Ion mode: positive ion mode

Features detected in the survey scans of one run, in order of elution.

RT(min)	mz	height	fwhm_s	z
10.57	368.651	1.1e1	3	-
10.57	262.224	1.1e1	3	-
10.57	571.226	1.0e1	4	-
10.57	153.990	7.1e0	4	-
10.58	497.311	2.2e1	5	-
10.60	515.325	2.0e1	4	-
10.60	659.362	2.0e1	6	-
10.60	110.017	3.7e1	28	-
10.60	139.988	3.1e1	6	-
10.60	368.143	2.4e1	3	-
10.63	367.651	1.6e1	4	-
10.63	169.975	9.1e0	4	-
10.63	285.127	8.1e0	3	-
10.64	128.951	4.2e1	17	-
10.64	115.965	3.3e1	27	-
10.64	595.282	1.8e1	6	-
10.64	479.290	8.1e0	4	-
10.65	335.259	5.6e1	10	-
10.65	201.003	1.0e1	4	-
10.65	577.274	1.1e1	5	-
10.68	143.958	2.6e1	8	-
10.68	112.958	1.9e1	15	-
10.68	145.927	7.1e0	4	-
10.69	184.982	2.3e1	7	-
10.69	241.879	1.4e1	5	-
10.69	101.070	1.3e1	4	-
10.70	140.997	1.3e1	3	-
10.70	138.975	7.1e0	3	-
10.71	492.275	1.4e1	5	-
10.71	101.507	8.1e0	7	-
10.71	186.958	4.1e1	16	-
10.72	101.006	8.1e0	6	-
10.72	144.981	7.5e0	4	-
10.73	110.016	3.3e1	7	-
10.74	113.013	1.6e1	14	-
10.76	111.519	3.0e1	19	-
10.76	143.960	2.7e1	16	-
10.76	112.962	2.2e1	5	-
10.76	241.887	2.1e1	5	-
10.76	102.088	1.1e1	7	-
10.77	258.888	8.1e0	4	-
10.78	154.988	2.7e1	6	-
10.80	156.985	9.1e0	6	-
10.82	141.959	6.2e1	7	-
10.82	140.994	2.1e1	7	-
10.82	139.020	1.0e1	5	-
10.85	112.518	1.6e1	5	-
10.87	140.990	1.5e1	3	-
10.87	158.000	1.6e1	5	-
10.88	113.016	1.8e1	5	-
10.88	114.972	9.1e0	6	-
10.89	128.951	3.9e1	19	-
10.89	100.010	1.3e1	6	-
10.90	112.516	1.9e1	16	-
10.91	184.981	2.7e1	5	-
10.92	130.968	3.4e1	12	-
10.92	102.089	1.1e1	5	-
10.93	241.885	2.4e1	4	-
10.94	186.959	5.0e1	11	-
10.94	110.018	4.0e1	14	-
10.94	110.521	9.1e0	5	-
10.96	169.974	1.1e1	5	-
10.97	348.141	1.3e1	3	-
10.99	141.963	6.1e1	5	-
10.99	184.986	2.4e1	4	-
11.00	130.963	2.9e1	6	-
11.00	143.960	2.1e1	4	-
11.01	184.981	2.7e1	5	-
11.01	577.269	1.8e1	7	-
11.01	145.930	1.1e1	4	-
11.01	144.981	7.5e0	3	-
11.02	158.002	1.8e1	10	-
11.02	102.088	9.1e0	6	-
11.03	186.956	4.6e1	4	-
11.03	137.982	7.8e0	4	-
11.04	113.015	1.9e1	11	-
11.04	140.992	1.5e1	4	-
11.04	303.876	7.1e0	3	-
11.05	201.004	9.1e0	4	-
11.06	241.886	2.1e1	9	-
11.08	139.988	3.9e1	37	-
11.08	115.965	2.8e1	12	-
11.09	115.962	2.6e1	7	-
11.09	467.109	7.1e0	4	-
11.10	165.989	1.0e1	4	-
11.11	335.258	1.2e1	4	-
11.11	171.992	7.1e0	5	-
11.13	334.242	6.0e1	3	-
11.13	117.960	1.1e1	4	-
11.14	527.243	2.3e1	4	-
11.14	182.984	1.9e1	7	-
11.14	100.010	9.1e0	4	-
11.14	144.978	8.1e0	6	-
11.15	154.990	2.1e1	10	-
11.15	169.978	8.8e0	5	-
11.16	184.982	2.6e1	4	-
11.16	335.244	1.4e1	4	-
11.17	145.928	7.7e0	5	-
11.18	487.238	4.8e1	8	-
11.18	480.308	7.1e0	3	-
11.19	101.506	8.3e0	8	-
11.20	113.963	5.8e1	10	-
11.20	130.965	3.0e1	10	-
11.20	506.259	2.4e1	6	-
11.20	558.174	2.2e1	7	-
11.20	113.014	1.7e1	4	-
11.20	140.988	1.5e1	5	-
11.20	480.289	1.2e1	5	-
11.21	112.967	1.1e1	5	-
11.24	186.963	3.8e1	3	-
11.24	114.970	8.9e0	6	-
11.25	337.269	2.3e1	7	-
11.25	112.516	1.9e1	4	-
11.25	159.963	1.1e1	6	-
11.25	153.978	1.1e1	6	-
11.25	140.996	1.4e1	2	-
11.26	128.949	3.5e1	6	-
11.26	241.884	2.4e1	8	-
11.26	243.884	1.5e1	5	-
11.26	182.951	9.8e0	4	-
11.28	111.515	2.7e1	8	-
11.28	102.095	8.1e0	4	-
11.29	184.985	3.0e1	9	-
11.30	111.519	3.5e1	28	-
11.30	633.189	3.1e1	7	-
11.30	112.520	1.3e1	3	-
11.31	635.191	3.3e1	5	-
11.31	115.966	2.3e1	10	-
11.31	637.198	1.9e1	5	-
11.31	113.016	2.2e1	9	-
11.32	537.298	2.0e1	6	-
11.33	102.088	1.0e1	4	-
11.35	111.980	1.6e1	13	-
11.36	635.198	3.6e1	7	-
11.36	580.278	3.2e1	3	-
11.36	128.952	2.8e1	15	-
11.36	366.361	1.2e1	5	-
11.37	139.989	3.8e1	6	-
11.37	632.181	3.0e1	7	-
11.37	241.878	1.7e1	3	-
11.39	184.985	2.9e1	8	-
11.39	596.307	1.8e1	8	-
11.39	537.305	1.7e1	5	-
11.39	100.012	1.4e1	8	-
11.40	113.013	1.9e1	5	-
11.42	139.987	3.7e1	10	-
11.42	140.997	1.8e1	5	-
11.42	110.519	8.1e0	15	-
11.42	101.504	8.1e0	5	-
11.43	153.985	9.5e0	4	-
11.43	243.878	7.3e0	3	-
11.45	130.968	2.8e1	10	-
11.45	111.520	2.8e1	7	-
11.45	275.196	9.1e0	7	-
11.47	488.253	3.1e1	6	-
11.47	505.250	1.6e1	5	-
11.47	559.159	1.2e1	3	-
11.47	144.985	1.1e1	3	-
11.47	201.009	8.1e0	4	-
11.48	113.019	1.3e1	6	-
11.49	479.288	6.2e1	11	-
11.49	366.371	1.3e1	4	-
11.49	467.126	1.1e1	6	-
11.49	169.977	1.0e1	4	-
11.50	259.203	1.2e1	6	-
11.52	507.267	3.4e1	11	1
11.52	112.957	1.3e1	4	-
11.53	488.244	3.3e1	12	-
11.53	159.960	1.1e1	4	-
11.54	527.243	1.8e1	4	-
11.56	112.512	1.7e1	5	-
11.56	100.009	1.1e1	9	-
11.57	366.365	1.2e1	3	-
11.57	559.178	1.1e1	4	-
11.58	635.187	1.6e1	8	-
11.58	223.987	1.3e1	8	-
11.58	537.298	3.7e1	6	-
11.58	261.217	3.1e1	7	-
11.58	186.959	2.9e1	6	-
11.59	568.219	1.8e1	7	-
11.59	101.068	1.1e1	10	-
11.59	533.338	9.9e0	4	-
11.59	100.016	8.8e0	4	-
11.60	111.518	3.1e1	9	-
11.60	532.345	2.2e1	6	-
11.60	146.977	1.0e1	5	-
11.60	112.959	9.1e0	4	-
11.61	117.956	1.0e1	6	-
11.63	128.953	2.9e1	4	-
11.64	338.271	1.2e1	4	-
11.64	144.988	9.1e0	5	-
11.64	102.097	7.1e0	5	-
11.64	241.884	2.4e1	6	-
11.64	130.966	2.3e1	13	-
11.65	579.285	5.0e1	5	-
11.65	143.957	3.4e1	10	-
11.65	537.288	3.4e1	3	-
11.65	156.991	9.1e0	7	-
11.67	140.994	2.2e1	11	-
11.67	101.505	8.1e0	4	-
